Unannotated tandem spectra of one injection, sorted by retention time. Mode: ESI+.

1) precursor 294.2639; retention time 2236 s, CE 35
173.262 2
249.082 100
250.231 4

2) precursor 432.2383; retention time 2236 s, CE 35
263.085 2
265.236 1
267.056 4
281.039 8
369.150 7
387.081 100

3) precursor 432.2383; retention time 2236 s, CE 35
263.025 1
264.100 2
266.148 1
267.051 3
268.139 2
281.091 6
282.109 6
369.397 2
370.249 7
387.315 33
388.142 100

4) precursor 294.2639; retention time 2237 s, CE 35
173.120 1
249.076 19
250.106 100
277.277 5

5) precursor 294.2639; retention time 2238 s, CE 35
173.019 2
249.097 100
250.099 4

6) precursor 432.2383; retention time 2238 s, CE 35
127.097 1
263.141 3
265.229 2
267.035 4
281.109 8
369.215 6
387.085 100

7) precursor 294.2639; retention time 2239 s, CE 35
173.170 1
174.105 2
250.188 100
253.917 1
277.246 9

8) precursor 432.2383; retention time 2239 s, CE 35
263.177 2
264.059 1
265.196 1
266.301 1
267.176 3
268.161 2
281.073 5
282.203 7
369.298 1
370.171 7
387.314 24
388.086 100

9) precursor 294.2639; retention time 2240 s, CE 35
173.097 3
249.094 100
250.071 4

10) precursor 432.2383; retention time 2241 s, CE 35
263.179 2
265.251 2
267.107 4
281.082 7
369.162 7
387.054 100

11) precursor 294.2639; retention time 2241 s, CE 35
249.178 29
250.116 100
277.186 6

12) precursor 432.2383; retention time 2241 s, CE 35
263.191 1
264.087 2
266.246 2
267.212 3
268.232 2
281.085 5
282.135 4
345.056 1
369.417 3
370.215 6
387.248 30
388.228 100
415.031 2

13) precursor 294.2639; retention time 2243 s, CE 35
173.022 2
249.059 100
250.070 6

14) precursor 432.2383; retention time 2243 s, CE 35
263.137 3
267.095 4
281.092 6
369.285 6
387.127 100

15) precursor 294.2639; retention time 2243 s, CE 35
249.156 28
250.103 100
259.262 2
277.213 9

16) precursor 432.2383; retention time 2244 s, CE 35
263.010 2
266.187 2
267.096 1
268.009 2
281.091 3
282.107 4
369.222 2
370.227 8
387.239 30
388.096 100

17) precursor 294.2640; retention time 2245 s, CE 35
173.110 3
249.036 100
250.046 6

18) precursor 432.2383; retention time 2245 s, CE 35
263.160 2
265.149 1
267.071 3
281.172 6
369.295 6
387.036 100

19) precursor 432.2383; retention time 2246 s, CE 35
267.095 2
268.112 2
281.186 5
282.199 3
369.211 2
370.238 7
387.226 27
388.121 100

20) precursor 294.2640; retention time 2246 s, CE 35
249.074 22
250.117 100
253.795 3
277.177 13

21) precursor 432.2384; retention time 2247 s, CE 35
263.128 2
266.979 3
281.093 5
369.220 4
387.041 100
388.141 9

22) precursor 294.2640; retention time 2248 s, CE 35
172.991 2
249.043 100

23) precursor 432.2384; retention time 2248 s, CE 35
264.215 1
267.193 1
268.149 2
281.106 3
282.066 3
370.282 6
387.207 28
388.151 100

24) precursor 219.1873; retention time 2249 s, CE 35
92.121 15
105.105 4
106.130 4
107.135 4
120.157 9
133.134 4
147.160 9
161.149 25
163.187 100
175.179 10
203.222 21

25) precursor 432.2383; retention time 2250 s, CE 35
263.170 1
266.984 3
281.031 5
343.064 1
369.189 4
387.077 100
388.082 8

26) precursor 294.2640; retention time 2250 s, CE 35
173.137 2
249.008 100

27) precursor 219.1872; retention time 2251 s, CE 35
78.038 14
87.062 5
92.057 20
119.833 6
135.121 5
161.127 37
163.167 100
175.209 10
177.207 8
191.120 66
201.224 7
203.172 12

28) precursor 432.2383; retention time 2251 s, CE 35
263.148 1
264.178 2
265.130 1
267.240 2
268.124 2
281.113 3
282.199 4
369.457 1
370.217 7
386.399 2
388.215 100
392.030 1
412.959 1
415.280 2

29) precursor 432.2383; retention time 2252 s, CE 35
263.158 1
267.019 3
281.061 5
343.046 2
369.199 5
387.056 100
388.111 11

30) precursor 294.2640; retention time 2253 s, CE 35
173.200 2
249.037 100

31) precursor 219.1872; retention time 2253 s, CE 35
77.079 5
78.104 12
92.059 19
103.116 4
104.941 5
134.095 5
145.081 5
161.185 34
163.121 100
175.169 9
177.195 11
191.175 68
201.185 9
203.142 16

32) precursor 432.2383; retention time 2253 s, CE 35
263.283 1
281.042 4
282.216 3
345.207 1
369.412 2
370.255 5
387.172 17
388.110 100
415.398 2

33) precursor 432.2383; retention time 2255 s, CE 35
263.133 1
267.015 3
281.061 6
341.041 1
343.078 4
344.201 1
369.152 6
387.053 100
388.106 11

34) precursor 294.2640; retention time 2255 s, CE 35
173.051 2
249.057 100

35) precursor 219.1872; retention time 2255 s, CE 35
87.099 5
106.114 5
107.124 3
133.175 4
147.181 9
161.139 26
163.192 100
173.136 4
175.197 8
177.220 11
191.180 64
192.099 6
201.175 6
203.229 9

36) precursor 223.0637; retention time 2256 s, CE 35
207.063 100
209.044 9

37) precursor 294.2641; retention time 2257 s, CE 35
173.126 2
249.107 100
250.142 9
275.201 2
277.242 4

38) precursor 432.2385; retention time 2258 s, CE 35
263.125 1
265.187 1
267.043 4
281.085 6
344.028 1
351.125 1
369.112 6
387.127 100
414.064 2

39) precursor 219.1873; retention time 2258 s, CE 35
78.072 13
92.112 24
105.093 7
107.099 11
120.067 5
133.126 4
134.091 9
135.118 9
159.182 5
161.161 42
178.147 5
191.172 100
201.255 22
203.162 20

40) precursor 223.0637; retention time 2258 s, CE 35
207.094 100
208.997 9

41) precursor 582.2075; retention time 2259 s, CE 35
191.244 1
207.147 3
223.194 4
266.975 2
297.026 2
314.779 2
355.221 15
370.999 100
444.953 1
501.186 1
518.812 12
536.073 2
537.048 1

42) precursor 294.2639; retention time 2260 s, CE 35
173.054 3
220.256 1
231.152 1
233.235 2
249.118 100
250.050 11
275.203 1
277.167 4

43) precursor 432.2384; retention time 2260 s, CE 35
127.063 1
263.107 1
267.080 4
281.095 7
344.174 2
351.139 1
369.084 7
387.133 100
415.268 1

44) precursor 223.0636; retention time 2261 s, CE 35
205.085 1
207.092 100
209.057 8

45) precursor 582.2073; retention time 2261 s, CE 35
207.237 3
223.064 4
297.072 2
355.127 18
370.928 100
444.799 2
518.424 5
519.061 9
535.952 3

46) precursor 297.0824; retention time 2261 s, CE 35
279.205 3
281.144 100

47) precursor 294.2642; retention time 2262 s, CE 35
173.204 2
249.057 100
250.081 9
275.287 1
276.194 1
277.208 5

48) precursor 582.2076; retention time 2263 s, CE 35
207.235 2
223.100 4
281.133 1
297.023 2
314.346 1
355.089 19
371.113 100
444.962 2
518.846 15
535.604 1
536.666 2
563.710 1

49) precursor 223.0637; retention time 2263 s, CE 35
207.106 100
209.106 8

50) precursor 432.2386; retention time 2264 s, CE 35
127.085 1
263.099 2
265.106 1
267.015 5
281.218 7
343.212 2
344.131 3
351.138 2
368.440 1
369.180 9
387.041 100
390.853 1
414.208 2

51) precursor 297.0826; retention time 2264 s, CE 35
251.269 1
279.276 2
281.082 100

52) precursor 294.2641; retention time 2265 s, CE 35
173.083 2
249.069 100
250.181 10
275.108 2
276.237 1
277.269 4

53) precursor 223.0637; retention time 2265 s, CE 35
207.056 100
209.133 9

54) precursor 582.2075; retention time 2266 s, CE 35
207.059 3
223.185 2
281.128 2
296.924 2
355.123 14
370.940 100
371.662 1
445.051 1
518.816 12
536.625 2
563.592 1

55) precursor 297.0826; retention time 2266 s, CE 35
251.169 1
279.291 2
281.054 100

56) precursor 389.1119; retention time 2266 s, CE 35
133.134 2
149.065 13
223.230 3
254.899 1
281.141 2
296.995 100
325.139 6
326.132 4
330.402 1
343.157 11
344.109 1
347.877 2
370.378 2
371.042 15

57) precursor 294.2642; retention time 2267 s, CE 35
172.975 2
249.066 100
250.045 10
275.223 2
276.245 1
277.302 5

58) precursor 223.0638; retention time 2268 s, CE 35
207.085 100
209.105 8

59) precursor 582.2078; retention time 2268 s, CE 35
207.056 2
223.118 4
281.214 2
296.968 1
355.070 14
371.038 100
445.008 2
518.751 13
535.449 1
536.984 2

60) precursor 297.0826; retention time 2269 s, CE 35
279.283 2
281.067 100

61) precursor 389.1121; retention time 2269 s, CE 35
133.104 2
149.184 10
166.933 7
223.059 7
234.143 1
280.935 2
296.953 100
307.363 2
309.349 2
325.147 10
343.165 7
344.098 3
347.961 1
370.983 20

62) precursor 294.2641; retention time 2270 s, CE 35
172.986 3
249.102 100
250.058 11
275.114 2
277.189 5

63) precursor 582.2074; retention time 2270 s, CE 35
207.174 3
223.155 4
266.968 1
281.141 3
297.077 1
355.167 15
370.930 100
444.729 1
518.871 13
535.338 1
564.407 2

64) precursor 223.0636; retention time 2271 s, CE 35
207.063 100
209.122 8

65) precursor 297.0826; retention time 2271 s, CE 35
279.249 2
281.066 100

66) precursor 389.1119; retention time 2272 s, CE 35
133.165 4
149.071 14
166.828 7
223.190 5
280.839 3
297.049 100
307.238 2
308.809 2
325.104 9
325.991 4
342.749 5
343.377 2
344.181 4
370.921 18

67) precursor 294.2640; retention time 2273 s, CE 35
173.064 3
249.057 100
250.169 10
275.176 3
277.238 5

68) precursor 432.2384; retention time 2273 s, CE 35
263.186 2
267.115 3
281.097 5
344.029 2
369.101 5
387.089 100
414.236 1

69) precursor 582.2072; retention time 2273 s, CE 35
207.192 2
223.100 3
297.040 2
355.157 17
370.938 100
444.838 2
518.857 11
536.433 1

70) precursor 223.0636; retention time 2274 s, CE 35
207.108 100
209.002 9

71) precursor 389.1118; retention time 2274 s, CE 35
133.105 3
166.973 3
223.117 6
280.982 5
282.141 2
296.953 100
325.081 6
326.196 2
342.897 7
344.160 2
347.855 2
353.295 2
370.325 6
371.039 13

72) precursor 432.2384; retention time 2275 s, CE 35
267.154 3
281.106 4
343.206 2
369.279 4
387.010 100
388.110 4

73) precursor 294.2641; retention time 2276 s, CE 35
173.011 2
249.048 100
276.366 1

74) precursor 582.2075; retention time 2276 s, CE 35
207.098 2
222.992 6
281.115 2
355.140 13
370.989 100
444.989 3
502.973 1
518.835 9
535.981 1
563.968 1

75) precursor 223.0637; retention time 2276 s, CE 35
207.047 100
209.074 8

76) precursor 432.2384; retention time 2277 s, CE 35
264.220 1
267.177 2
268.089 2
281.110 3
282.159 3
345.030 1
369.993 6
387.135 22
388.084 100

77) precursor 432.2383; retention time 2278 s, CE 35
267.121 2
281.028 3
343.156 1
369.215 3
387.032 100
388.206 3

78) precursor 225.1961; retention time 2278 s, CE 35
100.109 100
184.022 2
209.062 10
211.050 1

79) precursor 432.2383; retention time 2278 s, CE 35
267.093 1
268.066 1
281.055 2
282.147 2
369.254 2
370.239 5
387.244 25
388.117 100

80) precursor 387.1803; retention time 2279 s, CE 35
119.020 25
127.144 33
137.060 7
145.030 12
185.108 2
203.048 6
223.247 3
233.046 15
245.114 13
263.111 48
265.122 30
281.045 100
341.025 4
369.096 16

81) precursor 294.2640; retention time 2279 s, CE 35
173.081 2
249.073 100
276.158 2

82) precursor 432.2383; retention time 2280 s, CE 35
263.092 1
267.134 2
281.211 3
343.191 1
369.150 3
387.030 100
388.176 2

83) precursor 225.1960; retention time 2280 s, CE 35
163.188 3
167.184 1
168.981 1
184.160 19
187.137 1
197.120 2
204.994 3
207.098 3
209.154 100
211.181 5

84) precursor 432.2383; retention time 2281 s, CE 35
263.311 1
267.117 1
268.145 3
281.028 2
282.018 2
370.268 4
387.241 29
388.104 100
415.236 1

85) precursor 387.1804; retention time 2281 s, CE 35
119.118 28
127.098 40
137.122 6
145.097 10
203.154 5
221.226 3
233.096 20
245.051 13
263.067 55
265.087 32
281.029 100
341.115 3
342.110 6
369.106 16

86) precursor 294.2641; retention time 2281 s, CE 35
249.077 100
276.218 1
277.163 1

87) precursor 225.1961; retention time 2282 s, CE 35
83.084 6
100.082 100
183.061 5
184.110 1
206.953 1
208.090 7
209.131 5
209.986 1

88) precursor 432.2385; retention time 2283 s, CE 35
263.150 1
267.216 3
281.182 4
369.181 5
387.068 100

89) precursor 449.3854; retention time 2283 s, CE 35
225.212 100

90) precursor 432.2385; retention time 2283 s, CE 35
267.310 2
268.222 3
281.091 3
282.116 4
369.260 1
370.205 5
387.290 30
388.179 100
413.227 1
415.283 2

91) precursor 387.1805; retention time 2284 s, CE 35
119.097 32
127.057 40
145.033 12
157.153 4
203.046 9
233.006 25
245.126 17
263.146 53
265.171 26
281.111 100
323.143 5
341.135 3
342.097 6
369.296 20

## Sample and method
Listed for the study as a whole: Physcomitrium patens, blank sample
MS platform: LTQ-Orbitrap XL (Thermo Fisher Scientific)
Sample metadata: strain: Gransden; organism: Physcomitrium patens; tissue: gametophore; treatment: 34S treatment
Title: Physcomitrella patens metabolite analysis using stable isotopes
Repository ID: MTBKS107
